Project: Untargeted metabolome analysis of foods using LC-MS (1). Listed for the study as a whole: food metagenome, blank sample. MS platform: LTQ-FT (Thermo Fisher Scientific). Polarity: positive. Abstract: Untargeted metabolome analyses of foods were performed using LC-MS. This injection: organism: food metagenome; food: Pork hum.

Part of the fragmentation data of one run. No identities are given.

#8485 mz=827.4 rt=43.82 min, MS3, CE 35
(382.2 18)
(383.2 4)
(409.0 5)
(444.4 5)
(469.7 20)
(492.3 19)
(498.3 17)
(520.3 29)
(524.0 14)
(525.5 44)
(526.4 12)
(528.1 15)
(556.3 47)
(573.3 30)
(582.6 9)
(591.3 22)
(593.5 61)
(611.1 43)
(611.7 40)
(627.5 18)
(644.5 19)
(655.4 41)
(672.6 15)
(728.7 10)
(763.2 3)
(781.4 22)
(792.4 44)
(809.7 65)
(810.4 100)

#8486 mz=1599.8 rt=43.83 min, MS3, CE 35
(481.5 6)
(677.6 14)
(729.5 6)
(762.1 9)
(774.5 5)
(885.5 7)
(904.2 8)
(930.5 11)
(1034.2 11)
(1053.3 7)
(1108.8 5)
(1116.9 8)
(1160.6 17)
(1161.2 12)
(1192.7 6)
(1201.5 20)
(1216.6 5)
(1258.0 7)
(1267.0 8)
(1275.6 15)
(1320.6 12)
(1352.7 10)
(1370.8 13)
(1371.9 15)
(1388.9 8)
(1389.9 10)
(1436.7 5)
(1450.9 17)
(1486.6 32)
(1528.9 6)
(1537.9 35)
(1563.5 26)
(1564.8 46)
(1571.7 26)
(1582.2 100)
(1582.9 15)

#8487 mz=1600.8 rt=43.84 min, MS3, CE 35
(539.0 20)
(744.2 16)
(832.3 21)
(871.5 16)
(880.1 26)
(900.3 18)
(908.6 20)
(942.5 24)
(1017.7 35)
(1121.6 29)
(1135.2 16)
(1161.6 30)
(1255.8 31)
(1258.7 49)
(1268.2 18)
(1275.6 45)
(1284.8 16)
(1354.8 19)
(1388.5 68)
(1389.5 56)
(1437.9 40)
(1451.3 16)
(1471.6 16)
(1486.2 21)
(1487.1 24)
(1487.8 41)
(1527.9 27)
(1537.8 18)
(1538.7 19)
(1555.9 22)
(1563.9 18)
(1564.8 60)
(1572.7 28)
(1581.8 57)
(1582.8 100)
(1583.8 26)

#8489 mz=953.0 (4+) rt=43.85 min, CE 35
(697.5 4)
(714.4 4)
(836.5 3)
(884.9 28)
(885.7 6)
(917.4 5)
(923.6 100)
(929.6 4)
(993.8 20)
(994.7 3)
(998.1 5)
(1003.9 5)
(1021.8 6)
(1024.5 5)
(1025.5 3)
(1033.1 40)
(1042.4 15)
(1043.6 3)
(1050.3 7)
(1051.1 5)
(1070.7 36)
(1071.5 6)
(1103.8 5)
(1114.8 3)
(1179.3 3)
(1180.0 4)
(1384.5 8)
(1913.5 6)
(1924.4 5)
(1936.6 3)
(1968.7 5)
(1969.4 6)
(1971.9 7)
(1989.9 44)
(1999.8 3)

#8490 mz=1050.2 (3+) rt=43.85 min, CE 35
(726.5 15)
(827.4 34)
(940.4 20)
(954.6 17)
(957.4 10)
(963.7 11)
(966.2 9)
(1023.4 12)
(1104.9 21)
(1143.6 17)
(1152.7 10)
(1161.6 55)
(1212.3 34)
(1218.8 9)
(1241.7 14)
(1269.8 11)
(1310.2 10)
(1319.1 21)
(1319.7 10)
(1383.7 31)
(1816.5 38)
(1845.6 10)
(1908.7 22)
(1916.1 56)
(1934.2 19)
(1951.0 9)
(1954.5 28)
(1956.0 15)
(1959.5 11)
(1972.8 13)
(1974.9 12)
(1978.3 100)
(1979.1 13)
(1987.6 21)
(1996.0 13)
(1999.6 19)

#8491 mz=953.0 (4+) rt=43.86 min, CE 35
(697.5 4)
(714.5 4)
(853.5 4)
(884.5 19)
(885.3 18)
(911.4 5)
(917.5 3)
(923.5 100)
(929.5 5)
(993.8 17)
(997.8 3)
(998.6 4)
(1003.6 6)
(1024.6 6)
(1025.5 5)
(1032.9 44)
(1042.4 15)
(1043.3 6)
(1070.5 36)
(1114.8 5)
(1178.8 4)
(1179.9 5)
(1384.6 4)
(1897.7 33)
(1914.9 8)
(1918.9 23)
(1933.5 12)
(1958.2 4)
(1959.1 5)
(1973.2 4)
(1979.2 9)
(1981.4 7)
(1985.3 4)
(1988.9 14)
(1991.0 9)
(1997.5 37)

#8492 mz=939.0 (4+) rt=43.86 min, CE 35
(820.3 5)
(836.3 3)
(853.4 3)
(855.5 4)
(872.5 4)
(884.5 20)
(885.3 16)
(894.1 4)
(919.7 3)
(923.6 100)
(924.7 3)
(958.1 5)
(958.7 12)
(961.2 24)
(968.6 5)
(985.5 16)
(986.5 5)
(993.8 25)
(998.4 5)
(1003.8 4)
(1032.9 43)
(1050.3 4)
(1070.5 25)
(1178.9 4)
(1179.8 6)
(1384.7 5)
(1740.9 5)
(1781.9 4)
(1853.9 4)
(1957.4 4)
(1967.6 5)
(1974.3 7)
(1976.1 9)
(1979.6 5)
(1986.8 5)
(1989.2 13)

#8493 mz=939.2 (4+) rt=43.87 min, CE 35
(880.5 4)
(884.5 13)
(885.3 11)
(917.7 4)
(923.6 69)
(958.3 7)
(961.3 13)
(967.6 3)
(968.5 5)
(985.6 8)
(993.7 9)
(1033.0 26)
(1070.8 16)
(1114.8 3)
(1384.9 4)
(1960.0 7)
(1968.2 6)
(1973.3 28)
(1975.9 3)
(1976.8 4)
(1978.2 100)
(1982.0 3)
(1984.0 8)
(1987.6 17)
(1988.7 10)
(1990.8 5)
(1995.7 6)
(1996.5 7)

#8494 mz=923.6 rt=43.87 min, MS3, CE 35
(313.1 3)
(338.9 3)
(353.4 4)
(395.9 4)
(515.0 10)
(540.4 13)
(554.5 4)
(558.4 9)
(573.2 11)
(576.4 8)
(579.4 14)
(651.5 4)
(667.4 6)
(669.4 5)
(698.6 3)
(729.7 5)
(782.4 13)
(808.6 4)
(811.7 8)
(836.2 13)
(837.5 5)
(853.6 17)
(875.1 36)
(875.9 3)
(881.0 3)
(884.8 100)
(885.8 15)
(907.6 4)
(911.6 8)

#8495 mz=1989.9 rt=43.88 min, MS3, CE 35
(1081.6 5)
(1743.9 6)
(1766.8 15)
(1789.8 16)
(1827.0 8)
(1828.9 9)
(1847.1 16)
(1854.8 5)
(1861.8 28)
(1873.9 5)
(1888.5 5)
(1894.1 6)
(1898.1 15)
(1920.0 10)
(1925.3 9)
(1927.4 100)
(1931.2 6)
(1932.5 37)
(1945.9 5)
(1946.9 15)
(1947.9 8)
(1957.5 23)
(1960.0 15)
(1961.7 19)
(1966.1 71)
(1967.6 8)
(1970.9 30)
(1972.7 5)
(1975.4 5)
(1977.6 9)
(1980.0 52)
(1981.0 21)
(1981.8 11)
(1987.0 29)
(1987.7 28)
(1989.9 41)

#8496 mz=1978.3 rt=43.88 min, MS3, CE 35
(1800.1 14)
(1805.0 19)
(1812.8 12)
(1818.7 14)
(1835.6 9)
(1856.3 7)
(1859.4 18)
(1876.0 32)
(1885.0 8)
(1887.3 33)
(1889.2 26)
(1894.4 36)
(1907.7 10)
(1908.3 100)
(1916.5 7)
(1920.9 29)
(1925.2 6)
(1930.7 7)
(1940.6 13)
(1942.2 9)
(1944.7 77)
(1948.0 12)
(1949.9 21)
(1951.0 11)
(1952.4 52)
(1955.9 14)
(1957.8 6)
(1958.6 7)
(1960.3 13)
(1962.7 65)
(1963.3 16)
(1967.8 10)
(1971.3 43)
(1973.2 8)
(1975.1 7)
(1976.2 12)

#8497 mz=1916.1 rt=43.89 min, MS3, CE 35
(1847.4 6)
(1850.3 4)
(1853.5 8)
(1887.8 12)
(1895.6 100)
(1900.6 7)
(1905.6 37)
(1907.5 23)
(1910.4 12)
